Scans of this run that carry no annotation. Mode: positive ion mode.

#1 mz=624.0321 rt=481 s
strong (>30%): 622.029
medium (5-30%): 477.987 540.005
weak (<5%): 393.970 413.975 415.971 455.985 475.992 558.016 624.032

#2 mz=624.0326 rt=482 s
strong (>30%): 622.029
medium (5-30%): 540.004
weak (<5%): 393.969 455.986 475.993 477.988 558.015 624.031

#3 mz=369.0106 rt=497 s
strong (>30%): 246.922 247.932 271.931 331.951 351.965
medium (5-30%): 210.916 228.967 229.918 243.932 355.955

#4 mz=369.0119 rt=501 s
strong (>30%): 227.876 228.906 247.931 289.945 297.983 309.952 311.944 312.954 331.951 355.954

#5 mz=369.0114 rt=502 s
strong (>30%): 100.969 120.977 243.935 247.932 269.939 271.930 285.946 290.923 308.991 325.866

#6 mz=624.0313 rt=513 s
strong (>30%): 622.028
medium (5-30%): 540.004
weak (<5%): 393.968 413.976 455.985 475.991 477.987 558.015 624.031

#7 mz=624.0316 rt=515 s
strong (>30%): 622.028
medium (5-30%): 540.004
weak (<5%): 393.969 455.985 475.992 477.987 558.014 624.030

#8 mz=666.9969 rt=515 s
strong (>30%): 602.025 622.025
medium (5-30%): 265.931 365.822 415.963 433.105 463.851 475.248 477.980 637.982

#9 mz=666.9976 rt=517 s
strong (>30%): 622.027
medium (5-30%): 308.853 381.804 443.153 457.992 477.984 523.287 540.004 602.021 623.029

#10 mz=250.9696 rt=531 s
strong (>30%): 115.958 133.969
medium (5-30%): 113.032 116.961 140.919 167.918 178.919 184.954 185.135 185.929

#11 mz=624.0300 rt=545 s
strong (>30%): 622.028
medium (5-30%): 477.987 540.004
weak (<5%): 331.953 393.969 413.975 455.985 475.991 558.014 624.029

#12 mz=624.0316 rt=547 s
strong (>30%): 622.028
medium (5-30%): 540.004
weak (<5%): 393.968 455.986 475.992 477.987 558.014

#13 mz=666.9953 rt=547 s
strong (>30%): 622.027
medium (5-30%): 222.925 323.223 353.760 383.873 435.985 540.010 582.008 602.021 603.022

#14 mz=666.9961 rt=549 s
strong (>30%): 622.025
medium (5-30%): 314.839 316.271 395.970 477.992 521.003 540.005 600.224 623.030 624.034

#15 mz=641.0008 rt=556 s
strong (>30%): 602.019
medium (5-30%): 97.104 399.042 539.996 541.997 561.993 602.125 603.020 604.019 622.066

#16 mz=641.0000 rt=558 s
strong (>30%): 602.019
medium (5-30%): 415.982 517.997 540.005 542.002 559.737 582.015 602.130 603.018 617.963

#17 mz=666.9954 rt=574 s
strong (>30%): 622.027
medium (5-30%): 244.906 267.259 269.803 300.919 417.167 497.322 539.999 582.001 623.031

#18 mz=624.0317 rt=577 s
strong (>30%): 622.029
medium (5-30%): 540.004
weak (<5%): 393.969 413.975 455.986 475.992 477.987 558.015 624.031

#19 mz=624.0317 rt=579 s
strong (>30%): 622.029
medium (5-30%): 540.004
weak (<5%): 331.951 393.969 415.970 455.985 475.992 477.987 558.014 624.032

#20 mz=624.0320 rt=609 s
strong (>30%): 622.029
medium (5-30%): 540.005
weak (<5%): 393.969 455.986 475.992 477.989 558.015 624.032

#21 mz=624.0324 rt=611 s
strong (>30%): 622.029
medium (5-30%): 477.987 540.005 558.013
weak (<5%): 393.968 413.974 455.985 475.992 624.030

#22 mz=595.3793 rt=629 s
strong (>30%): 595.376
medium (5-30%): 102.093 115.963 193.089 217.085 218.161 306.245 335.124 383.173 588.970

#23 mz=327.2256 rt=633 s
strong (>30%): 327.226
medium (5-30%): 73.022 233.902 243.125 243.880 251.906 282.272 283.214 284.262 287.151

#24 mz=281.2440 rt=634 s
strong (>30%): 149.021 150.027
medium (5-30%): 95.082 107.085 115.962 139.109 141.126 146.066 161.060 208.137

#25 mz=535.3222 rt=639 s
strong (>30%): 535.320
medium (5-30%): 183.061 193.089 229.283 282.975 284.974 386.867 410.185 532.387 533.399

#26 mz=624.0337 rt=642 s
strong (>30%): 622.031
medium (5-30%): 540.006
weak (<5%): 393.970 415.972 455.987 475.994 477.990 558.017 624.033

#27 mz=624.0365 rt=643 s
strong (>30%): 622.032
medium (5-30%): 540.007
weak (<5%): 393.972 413.977 455.988 475.994 477.990 558.018 624.036

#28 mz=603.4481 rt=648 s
strong (>30%): 603.448
medium (5-30%): 148.035 149.128 199.941 270.051 327.228 356.158 389.209 405.189 476.005

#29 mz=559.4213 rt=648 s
strong (>30%): 559.423
medium (5-30%): 177.127 184.073 227.133 231.074 252.128 279.083 369.221 446.815 557.400

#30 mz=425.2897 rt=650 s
strong (>30%): 141.942 173.008 174.987 185.013 199.029 245.162 301.299 354.199 423.305 425.295

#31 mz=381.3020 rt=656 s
strong (>30%): 107.087 137.136 153.131 161.129 172.117 212.245 214.254 226.212 283.143 303.232

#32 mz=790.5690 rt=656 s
strong (>30%): 184.075 605.558 606.560
medium (5-30%): 179.183 265.290 267.270 341.307 352.290 601.529 604.556

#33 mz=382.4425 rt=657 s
strong (>30%): 382.444
medium (5-30%): 128.113 142.122 144.000 170.156 176.156 214.256 297.334 321.328 338.357

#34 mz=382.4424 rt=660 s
strong (>30%): 382.443
medium (5-30%): 84.055 148.093 214.252 250.184 262.110 284.055 292.797 338.342 339.190

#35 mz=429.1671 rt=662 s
strong (>30%): 187.001 218.750 233.092 255.254 259.172 271.125 321.220 383.291 415.152 416.160

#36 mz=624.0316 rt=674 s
strong (>30%): 622.028
medium (5-30%): 477.987 540.004
weak (<5%): 331.951 393.968 455.985 475.992 541.006 558.015 624.033

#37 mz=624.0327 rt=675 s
strong (>30%): 622.029
medium (5-30%): 540.005
weak (<5%): 331.952 393.969 415.969 455.986 475.991 477.989 558.015 624.031

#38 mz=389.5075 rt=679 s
strong (>30%): 149.023
medium (5-30%): 46.032 100.960 117.956 150.024 167.034 181.053 227.918 299.125 353.256

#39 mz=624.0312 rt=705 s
strong (>30%): 622.029
medium (5-30%): 477.987 540.005
weak (<5%): 393.970 413.976 415.972 455.986 475.992 558.015 624.032

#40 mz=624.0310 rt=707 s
strong (>30%): 622.029
medium (5-30%): 477.987 540.003
weak (<5%): 393.969 413.974 415.972 455.985 475.991 558.014 624.031

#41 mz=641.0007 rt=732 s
strong (>30%): 602.018
medium (5-30%): 140.066 287.294 360.443 421.853 467.949 476.016 602.117 617.959 622.031

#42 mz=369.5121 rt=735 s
strong (>30%): 120.976 189.023 229.918 247.929 269.937 297.985 313.941 317.996 353.953 359.247

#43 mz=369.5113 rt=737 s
strong (>30%): 229.920 247.929 254.925 290.987 307.993 311.949 331.951 351.956 353.952 355.953

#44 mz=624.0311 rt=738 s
strong (>30%): 622.029
medium (5-30%): 540.004
weak (<5%): 393.968 413.974 455.985 475.992 477.987 558.014 624.031

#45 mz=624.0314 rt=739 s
strong (>30%): 622.029
medium (5-30%): 477.987 540.003
weak (<5%): 393.968 455.985 475.991 558.015 624.031

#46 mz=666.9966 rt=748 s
strong (>30%): 622.025
medium (5-30%): 292.275 309.178 449.924 453.994 456.003 517.999 602.019 623.025 624.033

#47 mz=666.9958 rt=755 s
strong (>30%): 622.021
medium (5-30%): 155.090 393.969 415.978 429.262 477.980 520.002 540.005 540.071 623.028

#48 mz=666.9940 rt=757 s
strong (>30%): 622.026
medium (5-30%): 206.935 233.158 317.843 485.749 540.001 582.015 601.272 602.018 623.025

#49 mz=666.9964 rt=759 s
strong (>30%): 602.016 622.026
medium (5-30%): 455.978 513.791 540.005 540.108 603.030 623.027 624.035 648.989

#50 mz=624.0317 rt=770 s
strong (>30%): 622.028
medium (5-30%): 540.004
weak (<5%): 393.968 455.985 475.991 477.987 558.014 624.031

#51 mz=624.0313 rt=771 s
strong (>30%): 622.028
medium (5-30%): 540.004
weak (<5%): 331.952 393.969 413.975 455.985 475.992 477.986 558.014 624.031

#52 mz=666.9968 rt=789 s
strong (>30%): 602.021 622.026
medium (5-30%): 357.174 473.447 521.011 538.008 540.001 542.011 622.094 623.030

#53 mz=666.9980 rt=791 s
strong (>30%): 622.024
medium (5-30%): 393.963 429.740 455.986 475.988 477.979 539.997 541.768 602.021 623.030

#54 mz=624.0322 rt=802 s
strong (>30%): 622.029
medium (5-30%): 540.004
weak (<5%): 331.951 393.969 415.971 455.985 475.991 477.987 558.014 624.032

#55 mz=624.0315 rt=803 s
strong (>30%): 622.029
medium (5-30%): 477.987 540.004
weak (<5%): 331.952 393.969 413.975 455.985 475.992 558.015 624.032

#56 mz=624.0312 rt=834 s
strong (>30%): 622.029
medium (5-30%): 540.004
weak (<5%): 393.968 413.976 455.985 475.991 477.987 558.014 624.030

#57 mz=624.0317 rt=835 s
strong (>30%): 622.029
medium (5-30%): 540.005
weak (<5%): 393.969 455.986 475.992 477.987 558.015 624.031

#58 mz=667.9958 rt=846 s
strong (>30%): 622.026 623.026
medium (5-30%): 97.946 186.960 262.906 318.010 539.998 552.247 558.027 635.936

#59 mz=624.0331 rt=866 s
strong (>30%): 622.029
medium (5-30%): 477.988 540.005
weak (<5%): 393.969 413.974 415.972 455.986 475.992 558.016 624.033

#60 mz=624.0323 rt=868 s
strong (>30%): 622.029
medium (5-30%): 477.987 540.004
weak (<5%): 331.952 393.969 415.970 455.985 475.992 558.014 624.032

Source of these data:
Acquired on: maXis
Run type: blank
Method: organic extract, maXis
Title: Human dataset
